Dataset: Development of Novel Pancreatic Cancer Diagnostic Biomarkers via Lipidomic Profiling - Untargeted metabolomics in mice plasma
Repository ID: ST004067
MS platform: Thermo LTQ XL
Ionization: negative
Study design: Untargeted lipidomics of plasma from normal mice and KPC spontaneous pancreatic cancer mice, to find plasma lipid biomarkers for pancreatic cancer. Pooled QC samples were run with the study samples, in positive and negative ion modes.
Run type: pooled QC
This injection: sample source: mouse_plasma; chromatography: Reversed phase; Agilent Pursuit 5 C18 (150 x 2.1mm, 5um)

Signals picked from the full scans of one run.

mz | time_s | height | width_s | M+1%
515.4 | 444 | 1.2e5 | 4 | -
369.3 | 444 | 1.2e5 | 11 | -
115.8 | 444 | 1.4e5 | 11 | -
146.6 | 445 | 1.4e5 | 5 | -
285.2 | 445 | 1.3e5 | 12 | -
93.8 | 445 | 1.2e5 | 10 | -
106.4 | 445 | 1.0e5 | 7 | -
748.5 | 446 | 3.5e5 | 5 | 48
383.3 | 446 | 9.2e4 | 3 | -
201.1 | 450 | 2.1e4 | 7 | -
173.1 | 451 | 3.0e4 | 8 | -
138.0 | 454 | 2.2e4 | 13 | -
816.6 | 455 | 3.4e4 | 5 | -
812.6 | 455 | 2.2e4 | 3 | -
93.8 | 455 | 1.6e4 | 7 | -
669.6 | 455 | 1.9e4 | 8 | -
175.0 | 458 | 6.5e4 | 33 | -
778.6 | 459 | 3.0e4 | 6 | -
878.6 | 460 | 1.6e4 | 6 | -
251.1 | 461 | 1.1e4 | 11 | -
183.0 | 462 | 9.5e3 | 9 | -
804.6 | 465 | 6.2e4 | 10 | 45
790.5 | 466 | 1.5e4 | 5 | -
207.0 | 467 | 3.0e4 | 26 | -
229.1 | 468 | 9.2e3 | 8 | -
93.8 | 469 | 1.4e4 | 7 | -
77.6 | 469 | 1.4e4 | 6 | -
155.0 | 469 | 1.0e4 | 11 | -
854.6 | 474 | 4.6e4 | 10 | 55
572.4 | 474 | 2.4e4 | 5 | -
766.5 | 477 | 5.8e4 | 7 | 47
495.3 | 478 | 2.5e4 | 12 | -
103.0 | 479 | 1.6e5 | 34 | -
285.2 | 482 | 7.1e3 | 4 | -
742.5 | 488 | 3.8e4 | 9 | 44
187.0 | 490 | 1.1e5 | 8 | -
207.0 | 490 | 3.7e4 | 7 | -
175.0 | 491 | 8.6e4 | 8 | -
145.0 | 491 | 1.7e4 | 4 | -
115.9 | 492 | 2.1e4 | 9 | -
830.6 | 494 | 7.9e4 | 23 | 51
774.5 | 494 | 3.0e4 | 7 | -
656.6 | 497 | 2.8e4 | 3 | -
199.0 | 500 | 2.3e4 | 8 | -
173.0 | 501 | 2.9e5 | 61 | -
157.0 | 501 | 3.4e4 | 9 | -
115.9 | 501 | 3.1e4 | 30 | -
138.0 | 501 | 3.0e4 | 17 | -
139.0 | 501 | 2.2e4 | 4 | -
219.0 | 501 | 2.1e4 | 14 | -
750.5 | 506 | 7.5e4 | 7 | 48
160.9 | 506 | 4.4e4 | 24 | -
543.5 | 508 | 4.9e4 | 9 | -
856.6 | 508 | 4.7e4 | 14 | 54
193.0 | 508 | 4.3e4 | 15 | -
146.7 | 508 | 3.2e4 | 21 | -
201.0 | 508 | 2.6e4 | 21 | -
115.9 | 511 | 4.8e4 | 19 | -
146.7 | 511 | 4.2e4 | 17 | -
115.9 | 511 | 3.1e4 | 6 | -
609.6 | 512 | 3.0e4 | 4 | -
299.3 | 512 | 2.6e4 | 29 | -
852.7 | 513 | 4.0e4 | 7 | -
243.2 | 513 | 2.5e4 | 39 | -
257.2 | 513 | 2.4e4 | 38 | -
271.2 | 513 | 2.4e4 | 30 | -
139.0 | 514 | 3.7e4 | 28 | -
239.1 | 514 | 2.9e4 | 101 | -
285.2 | 515 | 2.2e4 | 10 | -
213.0 | 515 | 2.2e4 | 12 | -
229.2 | 518 | 2.6e4 | 40 | -
127.0 | 518 | 2.0e4 | 12 | -
113.0 | 519 | 2.5e5 | 23 | -
249.0 | 519 | 4.3e4 | 17 | -
181.0 | 519 | 3.3e4 | 19 | -
115.9 | 523 | 2.6e4 | 11 | -
157.0 | 526 | 4.9e4 | 23 | -
844.6 | 526 | 2.8e4 | 5 | -
250.1 | 527 | 8.4e4 | 185 | -
138.0 | 527 | 2.6e4 | 65 | -
159.0 | 527 | 2.2e4 | 19 | -
241.1 | 527 | 2.1e4 | 15 | -
145.1 | 527 | 2.1e4 | 14 | -
187.1 | 527 | 2.7e4 | 19 | -
199.0 | 531 | 3.0e4 | 34 | -
219.0 | 531 | 2.4e4 | 27 | -
160.9 | 533 | 2.8e4 | 25 | -
193.0 | 533 | 3.0e4 | 26 | -
806.6 | 533 | 2.5e4 | 4 | -
527.4 | 537 | 3.6e4 | 7 | -
153.0 | 537 | 1.9e4 | 7 | -
175.0 | 538 | 3.8e4 | 21 | -
103.0 | 539 | 4.0e4 | 16 | -
832.6 | 540 | 7.8e4 | 13 | 47
111.0 | 541 | 6.9e4 | 75 | -
669.6 | 543 | 1.9e4 | 5 | -
77.6 | 543 | 1.8e4 | 7 | -
171.0 | 543 | 1.6e4 | 16 | -
638.6 | 545 | 2.3e4 | 6 | -
855.7 | 550 | 3.0e4 | 11 | 62
